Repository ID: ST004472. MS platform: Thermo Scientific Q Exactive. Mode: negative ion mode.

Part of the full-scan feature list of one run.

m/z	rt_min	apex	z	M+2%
371.386	12.42	2.5e5	-	-
86.051	12.42	2.5e5	-	-
370.930	12.42	2.3e5	-	-
413.116	12.42	2.2e5	-	-
76.028	12.42	2.2e5	-	-
430.177	12.42	2.0e5	-	-
365.146	12.42	1.8e5	-	-
307.113	12.42	1.5e5	-	-
201.071	12.42	1.4e5	-	-
214.072	12.42	1.3e5	-	-
379.379	12.42	1.1e5	-	-
279.058	12.42	9.7e4	-	-
305.023	12.42	9.1e4	-	-
86.024	12.42	8.8e4	-	-
168.066	12.42	8.7e4	-	-
218.043	12.42	8.7e4	-	-
343.074	12.42	8.0e4	-	-
121.042	12.42	7.0e4	-	-
181.063	12.42	4.7e4	-	-
433.160	12.42	4.6e4	-	-
220.153	12.42	4.4e4	-	-
184.807	12.42	4.0e4	-	-
77.015	12.44	4.6e5	-	-
186.077	12.44	3.1e5	-	-
232.077	12.44	1.8e5	-	-
229.066	12.44	1.8e5	-	-
152.055	12.44	1.6e5	-	-
373.125	12.44	1.4e5	-	-
174.037	12.44	1.3e5	-	-
217.029	12.44	1.0e5	-	-
345.161	12.44	6.0e4	-	-
352.109	12.44	4.1e4	-	-
143.023	12.46	3.5e5	-	-
183.060	12.46	2.9e5	-	-
121.033	12.46	2.5e5	-	-
232.085	12.46	2.3e5	-	-
159.077	12.46	1.8e5	-	-
165.059	12.46	1.8e5	-	-
71.013	12.46	1.8e5	-	-
219.010	12.46	1.8e5	-	-
